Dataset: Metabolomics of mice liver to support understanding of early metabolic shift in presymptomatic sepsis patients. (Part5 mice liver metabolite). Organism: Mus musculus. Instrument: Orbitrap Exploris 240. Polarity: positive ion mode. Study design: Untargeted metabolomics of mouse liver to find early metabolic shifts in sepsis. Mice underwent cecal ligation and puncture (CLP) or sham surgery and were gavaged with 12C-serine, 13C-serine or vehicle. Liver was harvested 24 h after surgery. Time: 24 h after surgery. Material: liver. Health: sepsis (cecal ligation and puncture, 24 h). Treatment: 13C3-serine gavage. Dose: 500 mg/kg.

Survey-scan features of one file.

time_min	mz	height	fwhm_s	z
6.42	512.944	1.8e5	3	3
6.43	482.765	1.4e6	3	2
6.43	524.598	1.2e6	3	3
6.43	402.233	7.4e5	3	-
6.43	366.202	6.9e5	5	1
6.43	539.257	3.3e5	3	-
6.43	771.712	3.1e5	3	-
6.43	388.184	2.8e5	2	-
6.43	552.311	2.6e5	4	-
6.43	407.229	2.4e5	5	-
6.43	430.209	2.2e5	3	-
6.44	105.033	1.7e6	3	-
6.44	491.254	1.6e6	3	2
6.44	632.011	1.5e6	3	3
6.44	701.912	1.4e6	3	2
6.44	180.066	1.1e6	3	-
6.44	780.947	1.1e6	3	2
6.44	742.422	6.1e5	3	-
6.44	317.147	6.1e5	3	-
6.44	613.331	5.9e5	3	2
6.44	346.216	5.0e5	3	-
6.44	474.511	4.4e5	3	-
6.44	712.904	4.3e5	3	-
6.44	786.393	4.3e5	4	2
6.44	672.010	4.1e5	3	3
6.44	474.260	3.8e5	3	-
6.44	641.004	3.4e5	4	-
6.44	736.074	3.1e5	3	3
6.44	639.859	1.9e5	3	-
6.45	281.150	1.9e6	3	-
6.45	767.946	1.2e6	3	2
6.45	724.380	8.2e5	3	2
6.45	272.089	7.9e5	3	-
6.45	390.203	7.8e5	3	-
6.45	724.631	6.6e5	2	-
6.45	686.390	6.0e5	3	2
6.45	498.340	5.6e5	2	-
6.45	528.291	5.0e5	3	-
6.45	684.041	5.0e5	3	3
6.45	589.984	4.7e5	3	3
6.45	360.201	3.7e5	3	-
6.45	776.909	3.5e5	2	-
6.45	683.361	3.4e5	3	-
6.45	776.405	2.1e5	4	-
6.45	405.217	2.0e5	4	-
6.46	733.902	1.7e6	3	2
6.46	202.107	1.3e6	3	-
6.46	216.123	1.1e6	3	-
6.46	354.200	8.9e5	3	-
6.46	391.238	8.6e5	3	-
6.46	706.385	7.4e5	3	-
6.46	421.256	7.0e5	3	-
6.46	215.139	6.2e5	3	-
6.46	316.223	5.3e5	3	-
6.46	701.044	5.2e5	3	3
6.46	776.658	4.4e5	3	-
6.46	598.835	2.4e5	3	-
6.46	583.379	2.2e5	5	2
6.46	568.822	2.0e5	3	2
6.46	527.955	2.0e5	4	-
6.47	658.359	1.3e6	3	2
6.47	784.083	1.2e6	3	3
6.47	678.109	1.1e6	3	-
6.47	588.565	8.5e5	3	-
6.47	588.816	7.0e5	2	2
6.47	677.859	6.7e5	3	2
6.47	711.400	5.2e5	3	2
6.47	522.794	4.8e5	3	-
6.47	695.868	4.6e5	3	-
6.47	430.302	4.4e5	3	-
6.47	347.172	4.1e5	3	-
6.47	695.618	2.9e5	3	-
6.47	808.668	2.9e5	3	-
6.47	745.392	2.8e5	3	-
6.47	721.395	2.4e5	3	2
6.47	704.389	2.4e5	4	-
6.47	479.318	2.1e5	3	-
6.47	785.755	2.0e5	3	-
6.47	564.310	2.0e5	5	-
6.49	267.168	1.5e6	3	-
6.49	359.229	1.0e6	3	-
6.49	86.096	1.0e6	3	-
6.49	249.127	8.9e5	3	-
6.49	573.817	7.6e5	3	2
6.49	117.070	6.8e5	4	-
6.49	259.108	6.0e5	3	-
6.49	649.869	5.9e5	3	-
6.49	371.227	5.9e5	3	-
6.49	298.116	5.6e5	3	-
6.49	755.395	5.2e5	5	-
6.49	205.083	3.9e5	3	-
6.49	827.102	3.8e5	3	-
6.49	433.581	3.1e5	3	3
6.49	381.211	3.0e5	3	-
6.49	766.399	2.6e5	5	-
6.49	808.414	2.3e5	3	2
6.49	616.003	2.0e5	5	-
6.50	536.299	1.4e6	3	2
6.50	559.672	1.4e6	3	3
6.50	417.564	1.2e6	4	3
6.50	530.320	1.2e6	3	2
6.50	492.279	8.9e5	3	-
6.50	420.005	6.2e5	3	-
6.50	385.714	5.4e5	3	-
6.50	647.826	5.1e5	3	-
6.50	723.372	4.7e5	3	-
6.50	691.391	4.0e5	2	-
6.50	377.185	3.9e5	3	-
6.50	694.892	3.7e5	3	-
6.50	698.360	3.4e5	7	-
6.50	752.438	2.4e5	4	2
6.50	637.358	2.1e5	4	-
6.51	227.175	2.1e6	4	1
6.51	490.786	1.6e6	3	2
6.51	458.309	1.6e6	3	-
6.51	285.124	1.5e6	3	-
6.51	822.775	1.4e6	3	3
6.51	472.324	1.2e6	3	-
6.51	378.734	1.1e6	3	2
6.51	508.612	1.0e6	3	3
6.51	565.297	1.0e6	3	-
6.51	104.053	8.5e5	3	-
6.51	478.316	8.3e5	4	2
6.51	773.406	8.1e5	3	2
6.51	565.048	8.1e5	3	2
6.51	492.817	7.8e5	3	-
6.51	373.281	6.9e5	3	-
6.51	753.062	6.2e5	3	3
6.51	420.256	5.5e5	3	-
6.51	617.333	4.0e5	3	2
6.51	683.852	3.9e5	4	2
6.51	727.098	3.9e5	3	-
6.51	529.743	3.6e5	3	-
6.51	710.368	2.5e5	5	-
6.51	651.811	2.4e5	3	-
6.51	789.876	2.2e5	3	-
6.51	849.183	1.9e5	3	-
6.52	387.260	1.6e6	5	-
6.52	529.302	1.3e6	3	-
6.52	309.145	1.3e6	3	-
6.52	401.287	9.6e5	3	-
6.52	446.260	6.3e5	3	-
6.52	583.866	6.0e5	3	-
6.52	533.349	5.8e5	3	2
6.52	581.814	5.4e5	3	2
6.52	666.391	5.3e5	3	-
6.52	586.831	5.2e5	3	2
6.52	675.881	4.8e5	3	2
6.52	603.000	4.8e5	3	3
6.52	849.684	3.5e5	4	2
6.52	418.209	3.4e5	3	-
6.52	616.333	2.8e5	3	-
6.52	849.432	2.7e5	3	2
6.52	130.086	2.7e5	10	-
6.52	750.778	1.8e5	3	-
6.53	526.961	2.1e6	3	3
6.53	166.086	1.0e6	3	-
6.53	711.892	9.7e5	3	2
6.53	546.314	9.5e5	3	-
6.53	382.245	9.4e5	3	-
6.53	636.357	9.2e5	3	3
6.53	72.081	7.9e5	3	-
6.53	626.811	7.6e5	3	2
6.53	565.856	6.7e5	3	2
6.53	850.512	6.6e5	3	-
6.53	174.149	6.6e5	3	-
6.53	638.136	6.0e5	3	-
6.53	512.757	5.6e5	3	-
6.53	789.937	5.3e5	3	2
6.53	673.358	5.2e5	3	2
6.53	409.242	4.7e5	5	-
6.53	579.981	4.5e5	3	-
6.53	850.846	4.3e5	3	-
6.53	577.310	3.9e5	3	-
6.53	288.192	3.9e5	3	-
6.53	725.909	3.2e5	3	2
6.54	297.127	1.2e6	3	-
6.54	386.719	1.1e6	3	2
6.54	702.373	8.8e5	3	2
6.54	366.202	7.7e5	3	-
6.54	484.275	5.4e5	3	-
6.54	578.952	5.2e5	3	3
6.54	682.380	4.9e5	3	1
6.54	388.184	4.7e5	3	-
6.54	763.180	3.9e5	3	-
6.54	665.349	3.8e5	4	-
6.54	765.386	2.9e5	3	-
6.54	444.318	2.4e5	4	-
6.54	625.339	2.1e5	3	-
6.54	90.055	1.8e5	3	-
6.55	274.176	1.6e6	3	-
6.55	421.212	1.1e6	3	-
6.55	485.327	9.8e5	3	-
6.55	256.166	5.6e5	3	-
6.55	257.150	5.4e5	3	-
6.55	553.349	5.0e5	3	-
6.55	463.759	4.4e5	3	-
6.55	565.799	4.4e5	5	-
6.55	503.325	3.2e5	3	-
6.55	667.344	2.3e5	6	-
